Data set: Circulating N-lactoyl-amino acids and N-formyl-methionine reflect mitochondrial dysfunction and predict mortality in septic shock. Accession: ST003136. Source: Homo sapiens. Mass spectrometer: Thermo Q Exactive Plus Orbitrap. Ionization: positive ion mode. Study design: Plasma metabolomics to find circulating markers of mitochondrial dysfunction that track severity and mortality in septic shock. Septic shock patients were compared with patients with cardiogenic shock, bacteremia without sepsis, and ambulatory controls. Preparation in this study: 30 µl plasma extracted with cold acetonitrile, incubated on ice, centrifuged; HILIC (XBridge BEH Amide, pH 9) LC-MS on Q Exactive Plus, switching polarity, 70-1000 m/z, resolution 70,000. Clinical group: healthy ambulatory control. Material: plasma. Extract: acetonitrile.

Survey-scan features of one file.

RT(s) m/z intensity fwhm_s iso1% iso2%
396 204.913 3.6e5 9 - -
396 306.852 3.5e5 7 - -
396 246.924 3.4e5 10 - -
396 75.055 2.9e5 17 - -
396 180.894 2.5e5 9 - -
396 388.854 9.3e4 6 - -
396 322.826 9.2e4 6 - -
396 144.982 8.9e4 17 - -
396 478.980 7.6e4 7 - -
396 146.081 5.6e4 18 - -
397 178.059 7.8e5 4 - -
397 122.081 5.5e5 18 5 -
397 118.123 3.1e5 23 - -
397 169.058 2.3e5 4 - -
397 393.119 1.4e5 4 - -
397 138.066 4.7e4 20 - -
397 244.129 3.4e4 7 - -
398 180.088 1.9e5 6 - -
398 407.213 1.4e5 6 - -
398 365.174 1.4e5 5 - -
399 143.081 8.6e5 5 - -
399 101.071 3.6e5 7 - -
399 145.097 3.6e5 5 - -
399 158.092 2.6e5 8 - -
399 127.050 2.6e5 4 - -
399 203.103 2.0e5 10 - -
399 72.081 2.0e5 23 - -
399 489.114 1.9e5 4 - -
399 124.037 1.3e5 15 - -
399 86.096 1.2e5 64 - -
399 175.071 1.1e5 7 - -
399 73.076 9.2e4 20 - -
401 88.039 8.7e5 5 - -
401 86.059 5.8e5 5 - -
401 75.947 4.0e5 10 - -
401 78.768 2.8e5 14 - -
401 74.060 2.7e5 21 - -
401 205.118 1.7e5 20 - -
401 236.089 1.6e5 10 - -
401 99.092 1.4e5 9 - -
402 166.026 7.3e5 5 - -
402 73.451 4.8e5 3 - -
402 627.127 4.1e5 6 - -
402 77.800 3.5e5 6 - -
402 73.399 2.6e5 6 - -
402 134.045 1.8e5 36 - -
402 101.047 1.4e5 8 - -
402 98.060 8.9e4 25 - -
402 71.156 7.5e4 10 - -
403 287.054 8.4e5 7 - -
403 73.273 7.7e5 8 - -
403 146.044 4.2e5 8 - -
403 390.082 2.3e5 8 - -
403 676.046 2.1e5 6 - -
403 73.524 1.6e5 8 - -
403 125.986 1.3e5 6 - -
403 70.065 1.2e5 7 - -
403 141.066 8.4e4 19 - -
404 371.075 9.1e5 7 - -
404 991.119 8.9e5 6 41 -
404 73.452 8.2e5 3 - -
404 349.054 7.4e5 8 - -
404 665.074 6.7e5 6 - -
404 661.583 6.6e5 5 - -
404 307.113 6.4e5 8 - -
404 331.547 5.9e5 6 - -
404 498.060 5.3e5 5 - -
404 339.035 5.3e5 9 - -
404 83.060 4.5e5 18 - -
404 328.081 4.4e5 7 - -
404 175.031 3.6e5 8 - -
404 507.054 3.5e5 7 - -
404 826.101 3.4e5 6 91 -
404 82.759 3.2e5 7 - -
404 376.063 3.2e5 6 - -
404 74.060 3.0e5 14 - -
404 310.070 2.1e5 8 - -
404 85.076 1.9e5 13 - -
404 429.012 1.8e5 10 - -
404 140.002 1.7e5 8 - -
404 113.071 1.7e5 44 - -
404 176.055 1.7e5 10 - -
404 73.563 1.5e5 6 - -
404 73.398 1.3e5 8 - -
404 75.945 1.2e5 12 - -
404 126.055 1.1e5 10 - -
405 369.000 3.0e5 16 - -
405 293.056 2.8e5 9 - -
405 181.028 1.0e5 8 - -
406 205.082 2.1e5 18 - -
406 166.086 7.6e4 23 - -
406 71.060 6.3e4 12 - -
407 683.063 4.6e5 8 - -
407 318.087 3.2e5 9 - -
407 975.154 1.6e5 6 - -
407 350.119 1.5e5 3 - -
407 175.071 1.0e5 8 - -
407 80.727 7.2e4 6 - -
407 192.032 6.9e4 3 - -
409 349.017 3.7e5 23 - -
409 393.057 2.8e5 7 - -
409 217.082 2.6e5 16 - -
409 256.300 1.1e5 181 - -
409 315.015 1.0e5 6 - -
409 315.148 8.2e4 4 - -
409 250.111 7.1e4 11 - -
409 190.084 4.5e4 10 - -
409 160.080 3.8e4 10 - -
410 203.139 2.8e5 15 - -
410 104.992 2.7e5 75 - -
410 315.110 1.8e5 7 - -
410 337.143 1.5e5 16 - -
410 997.135 1.3e5 5 - -
410 204.123 8.9e4 12 - -
410 162.076 8.9e4 34 - -
410 309.093 8.7e4 6 - -
410 104.107 8.3e4 55 - -
410 302.020 7.4e4 13 - -
410 959.188 7.3e4 8 - -
410 782.568 6.7e4 8 - -
410 407.214 6.6e4 7 - -
410 429.022 5.2e4 10 - -
410 229.118 4.0e4 13 - -
410 143.118 3.3e4 16 - -
411 128.953 5.3e5 5 - -
411 88.076 5.2e5 5 - -
411 667.099 2.3e5 12 29 -
411 629.152 1.8e5 10 - -
411 124.087 1.7e5 77 - -
411 132.102 1.5e5 64 - -
411 346.020 1.5e5 12 - -
411 72.081 1.4e5 35 - -
411 705.045 1.1e5 8 - -
411 344.014 7.8e4 15 - -
411 153.158 5.6e4 24 - -
411 435.029 3.0e4 14 - -
412 84.044 5.4e5 90 - -
412 375.008 5.1e5 14 9 -
412 451.167 1.8e5 6 18 -
412 148.060 1.6e5 19 - -
412 403.084 1.5e5 6 - -
412 396.990 1.5e5 15 - -
412 157.061 1.2e5 33 - -
412 390.982 1.1e5 11 - -
412 145.061 9.6e4 18 - -
412 409.104 9.5e4 7 - -
412 73.076 9.1e4 81 - -
412 651.134 8.9e4 10 - -
412 351.158 7.8e4 6 - -
412 328.198 7.8e4 5 - -
412 85.040 7.2e4 456 - -
412 277.104 6.4e4 6 - -
412 215.016 6.1e4 11 - -
412 478.992 5.9e4 12 - -
412 174.087 5.8e4 30 - -
412 204.098 5.5e4 12 - -
412 146.118 5.4e4 33 - -
412 203.066 5.0e4 10 - -
412 243.134 4.8e4 15 - -
412 192.050 4.7e4 63 - -
412 120.081 4.6e4 14 - -
412 425.065 4.0e4 6 - -
412 312.156 3.7e4 8 - -
412 278.105 3.2e4 7 - -
412 118.065 3.1e4 12 - -
412 239.106 3.0e4 21 - -
413 257.074 3.7e5 11 8 -
413 473.149 3.2e5 5 22 -
413 176.103 2.2e5 17 - -
413 351.187 1.5e5 7 - -
413 127.050 1.5e5 14 - -
413 211.069 1.4e5 11 - -
413 689.081 1.2e5 12 - -
413 451.203 1.2e5 7 - -
413 357.207 1.0e5 7 - -
413 171.076 8.0e4 22 - -
413 161.038 7.6e4 7 - -
413 357.233 6.4e4 6 - -
413 198.037 5.9e4 10 - -
413 227.064 5.9e4 10 - -
413 412.964 5.2e4 12 - -
413 194.102 4.8e4 72 - -
413 138.055 4.7e4 30 - -
413 214.032 4.3e4 71 - -
413 258.110 4.1e4 10 - -
413 759.571 3.7e4 6 - -
413 152.071 3.6e4 11 - -
413 431.085 3.6e4 5 - -
413 346.131 3.5e4 10 - -
415 135.096 1.6e5 34 - -
415 353.036 1.3e5 10 - -
415 351.212 1.1e5 6 - -
415 81.045 1.1e5 154 - -
415 711.063 6.1e4 10 - -
415 673.116 5.8e4 11 - -
415 387.151 5.1e4 7 - -
415 173.092 3.7e4 50 - -
415 126.103 3.2e4 14 - -
416 342.188 5.5e5 6 - -
416 132.077 2.4e5 29 - -
